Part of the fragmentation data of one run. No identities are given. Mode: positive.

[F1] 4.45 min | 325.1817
(164.0733,100%)  (182.0842,67%)  (136.0779,60%)  (160.0784,11%)  (83.0869,7%)  (55.0554,6%)  (126.0934,5%)

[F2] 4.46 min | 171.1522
(72.0455,100%)  (171.1519,90%)  (89.0723,83%)  (111.0823,58%)  (125.0981,44%)  (83.0867,40%)  (55.0553,36%)  (148.9794,27%)  (93.0714,21%)  (69.0710,21%)  (107.0873,17%)  (89.9413,14%)  (130.9685,13%)  (153.0932,6%)  (113.0609,5%)  (91.0554,5%)  (100.1136,4%)  (125.9631,4%)

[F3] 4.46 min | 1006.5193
(70.0663,100%)  (120.0827,53%)  (183.1524,33%)  (84.0457,26%)  (127.0887,26%)  (155.0840,23%)  (342.0110,11%)  (268.1692,9%)  (908.9571,9%)  (177.1057,9%)  (367.2408,8%)  (101.0727,8%)  (198.0898,8%)  (344.3427,8%)  (75.0566,8%)  (74.0612,7%)  (117.9396,7%)  (60.0789,7%)

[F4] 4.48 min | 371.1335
(166.0889,100%)  (148.0780,25%)  (291.1748,15%)  (106.0669,8%)  (273.1636,5%)  (228.0363,3%)

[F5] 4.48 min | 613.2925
(462.2735,100%)  (126.0240,81%)  (480.2844,61%)  (498.2951,55%)  (337.2572,41%)  (319.2474,27%)  (209.1361,25%)  (516.3074,23%)  (227.1464,23%)  (208.0667,19%)  (159.1196,16%)  (199.1512,15%)  (81.0711,14%)  (185.1348,13%)  (157.1041,12%)  (145.1035,11%)  (171.1196,11%)  (119.0874,11%)

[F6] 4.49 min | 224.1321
(224.1315,100%)  (93.0714,67%)  (165.0572,39%)  (79.0555,25%)  (121.0667,22%)  (91.0556,20%)  (58.0662,15%)  (60.0819,9%)  (119.0511,8%)  (95.0507,5%)  (113.9655,4%)  (105.0463,3%)  (200.9752,3%)  (103.0558,3%)  (77.0397,3%)  (114.9502,2%)  (159.9719,2%)  (58.0633,2%)

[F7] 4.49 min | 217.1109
(155.0728,100%)  (217.1104,87%)  (173.0835,86%)  (111.0458,84%)  (83.0505,45%)  (55.0554,34%)  (101.0614,23%)  (89.0610,18%)  (129.0567,15%)  (113.0615,7%)  (199.0996,6%)  (127.0778,6%)  (89.0249,6%)  (87.0456,5%)  (85.0663,5%)  (126.0507,4%)  (138.1391,4%)  (197.7913,3%)

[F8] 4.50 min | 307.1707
(164.0731,100%)  (136.0779,51%)  (124.0776,46%)  (138.0937,42%)  (182.0840,34%)  (166.0890,16%)  (152.0729,12%)  (184.0997,11%)  (96.0823,8%)  (289.1580,7%)  (126.0936,7%)  (81.0712,6%)  (91.0555,4%)  (170.0835,3%)  (95.0869,3%)  (97.0661,2%)  (64.9044,2%)

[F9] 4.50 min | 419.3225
(149.0256,100%)  (71.0867,92%)  (57.0710,57%)  (85.1025,54%)  (127.1496,7%)  (416.6689,6%)  (269.7714,6%)  (410.1723,5%)  (241.1635,5%)  (277.7973,5%)  (55.9204,4%)  (278.2635,4%)

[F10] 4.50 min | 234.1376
(217.1103,100%)  (111.0459,45%)  (173.0836,42%)  (155.0731,41%)  (83.0504,14%)  (101.0614,11%)  (55.0553,9%)  (199.0992,8%)  (129.0564,7%)  (89.0611,6%)  (99.0456,6%)  (104.8845,4%)  (99.9363,4%)  (58.8979,3%)

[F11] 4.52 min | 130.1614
(130.1612,100%)  (88.1135,49%)  (87.0055,12%)  (57.0711,9%)  (74.0249,8%)  (74.0976,8%)  (84.0821,5%)  (77.9999,4%)  (89.9412,4%)  (113.9654,3%)  (85.0662,2%)  (107.9522,2%)  (84.0457,2%)  (103.1127,2%)  (72.9383,1%)

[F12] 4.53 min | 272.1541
(111.0459,100%)  (255.1268,50%)  (167.1094,49%)  (123.1188,23%)  (209.1206,19%)  (81.0713,14%)  (121.1032,14%)  (139.1139,11%)  (109.0668,11%)  (219.1046,8%)  (237.1158,7%)  (173.0992,6%)  (149.0980,5%)  (191.1091,4%)  (272.1544,4%)  (163.1152,3%)  (115.0412,3%)  (101.0612,2%)

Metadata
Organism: Mus musculus
Acquired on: Q Exactive
Title: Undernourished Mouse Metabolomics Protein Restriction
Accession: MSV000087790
